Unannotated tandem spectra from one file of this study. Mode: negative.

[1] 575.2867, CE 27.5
59.0126	100
61.9870	4
71.0128	2

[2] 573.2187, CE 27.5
59.0125	24
71.0126	12
89.0231	14
101.0233	10
113.0234	3
119.0338	7
173.0599	4
187.0757	16
201.0553	4
202.0632	21
231.1023	29
411.1660	100
412.1693	13
573.2206	6

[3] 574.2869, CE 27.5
61.9870	100
434.1582	3

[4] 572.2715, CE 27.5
61.9870	100

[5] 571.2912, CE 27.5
57.0332	19
59.0125	41
61.9870	6
69.0332	3
83.0490	5
131.0856	8
149.0963	7
159.1170	3
203.1431	4
247.1337	4
263.1287	25
265.1445	12
511.2705	3
571.2909	100

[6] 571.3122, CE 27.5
59.0125	46
61.9870	13
133.0285	21
135.0442	28
161.0235	56
171.1017	6
179.0340	35
191.0554	8
203.0346	15
209.1178	100
210.1208	6
227.1284	10
281.0661	6
341.0877	17

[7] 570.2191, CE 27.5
61.9870	100

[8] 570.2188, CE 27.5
61.9870	100

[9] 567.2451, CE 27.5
59.0125	25
61.9871	8
71.0125	14
89.0232	12
93.0334	38
101.0232	10
113.0234	7
136.0155	12
137.0235	87
179.0343	53
209.0452	9
239.0559	29
507.2236	8
567.2450	100

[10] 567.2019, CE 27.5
59.0125	28
74.0235	17
96.0443	10
99.0552	12
112.0392	11
127.0501	10
140.0709	13
155.0817	20
165.0659	18
183.0768	35
227.0669	74
229.0866	19
230.0942	15
261.0549	100

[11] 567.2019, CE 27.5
59.0125	26
61.9870	12
71.0125	10
74.0234	15
99.0552	11
140.0707	12
155.0816	23
165.0660	16
183.0767	34
201.0549	10
227.0669	81
229.0866	25
230.0941	19
261.0548	100

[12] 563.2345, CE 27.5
59.0125	100
71.0126	57
72.9918	6
85.0283	9
87.0075	6
89.0232	88
101.0233	27
113.0234	22
119.0340	32
143.0340	9
149.0445	8
161.0446	11
179.0555	57
191.0557	16

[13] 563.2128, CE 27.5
59.0125	71
71.0125	20
85.0282	17
87.0075	30
89.0232	14
93.0333	29
173.0448	54
191.0554	100
283.1338	19
311.1285	15
327.1595	23
353.1393	16
371.1499	36
503.3227	28

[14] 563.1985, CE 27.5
59.0125	53
61.9869	9
71.0125	22
85.0282	14
89.0232	30
93.0334	14
99.0076	10
101.0230	14
149.0446	19
164.0472	88
173.0447	14
179.0707	100
191.0556	51
341.1244	45

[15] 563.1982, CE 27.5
59.0125	26
71.0125	6
89.0231	4
96.9589	14
123.0441	3
135.0443	11
136.0520	7
151.0395	3
151.0752	6
195.0656	59
269.1024	4
431.1557	100
432.1594	11
563.1977	16

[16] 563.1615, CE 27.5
59.0126	33
71.0124	20
73.0282	20
89.0232	13
96.9589	8
101.0231	23
119.0338	13
135.0441	78
195.0661	7
219.9812	5
315.1094	47
357.1195	100
358.1227	11
431.1542	9

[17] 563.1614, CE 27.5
59.0125	23
71.0126	11
73.0282	16
83.0125	3
89.0232	8
101.0233	16
113.0230	2
119.0341	6
135.0441	57
315.1087	28
316.1107	2
357.1189	100
358.1234	8
519.1718	10

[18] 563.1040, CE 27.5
59.0125	83
71.0125	19
87.0075	36
93.0334	20
173.0448	49
191.0554	56
214.0631	18
271.0248	62
299.0195	100
314.0432	91
315.0503	56
503.3226	64
519.1143	96
521.3334	24

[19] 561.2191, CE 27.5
59.0125	100
71.0126	35
85.0283	5
89.0232	58
101.0233	18
113.0235	15
119.0339	23
131.0341	3
133.0284	5
143.0340	6
149.0445	4
161.0448	6
177.0188	5
179.0555	32

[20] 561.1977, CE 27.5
59.0125	3
93.0334	4
121.0285	5
122.0364	2
136.0157	66
151.0392	100
152.0426	4
161.0237	2
191.0554	14
342.1108	5
357.1343	85
358.1378	10
369.0973	3

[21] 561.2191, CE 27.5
59.0125	100
71.0125	12
133.0283	24
136.0156	43
151.0391	69
173.0446	11
177.0186	19
191.0553	12
223.1333	49
267.1236	96
357.1343	54
399.1651	16
429.1749	20
561.2230	12

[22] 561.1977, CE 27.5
59.0125	24
93.0333	7
105.0335	11
133.0285	73
136.0156	72
151.0392	100
173.0449	11
177.0185	60
178.0256	9
191.0556	12
223.1333	8
267.1239	19
357.1342	88
358.1371	11

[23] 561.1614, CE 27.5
59.0125	8
93.0333	20
105.0334	14
133.0285	100
135.0441	13
137.0233	6
173.0446	26
177.0185	73
178.0259	12
179.0340	7
191.0554	52
351.0718	13
369.0977	10
561.1586	6

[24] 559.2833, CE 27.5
59.0126	87
61.9868	56
78.9576	45
80.9639	30
126.1691	27
191.0549	100
209.1180	31
390.0185	33

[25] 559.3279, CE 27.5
59.0125	100
61.9871	2
97.0648	5
110.0001	4
125.0233	2
137.9949	3
153.0184	20
499.3041	4

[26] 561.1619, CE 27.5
59.0125	11
71.0125	7
93.0333	39
111.0439	7
133.0285	24
135.0443	7
136.0155	22
151.0391	32
173.0447	100
177.0186	15
191.0554	38
351.0719	8
357.1342	28
369.0970	7

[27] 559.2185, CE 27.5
59.0125	11
97.0647	33
109.9998	19
125.0233	8
137.9948	12
153.0184	100
154.0225	5
161.0237	2
179.0339	4
191.0552	4
194.0574	3
209.0811	5
323.2225	2
462.1535	8

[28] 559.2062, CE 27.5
71.0125	5
78.9846	4
79.9561	7
80.9639	48
94.9796	11
106.9797	2
122.9748	3
125.0233	3
134.9747	3
148.9903	4
152.9854	5
164.9854	8
225.0070	14
559.2063	100

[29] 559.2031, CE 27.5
57.0332	41
59.0125	45
61.9871	13
71.0125	32
85.0283	14
89.0232	13
99.0439	22
101.0232	32
113.0234	16
125.0233	16
161.0447	15
283.1186	14
397.1508	17
415.1609	100

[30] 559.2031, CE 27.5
57.0332	41
59.0125	45
61.9871	13
71.0125	32
85.0283	14
89.0232	13
99.0439	22
101.0232	32
113.0234	16
125.0233	16
161.0447	15
283.1186	14
397.1508	17
415.1609	100

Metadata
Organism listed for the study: Liriodendron chinense
Mass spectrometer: Q Exactive
Dataset: Reference metabolome of Liriodendron chinense, several tissues, redundant spectra removed
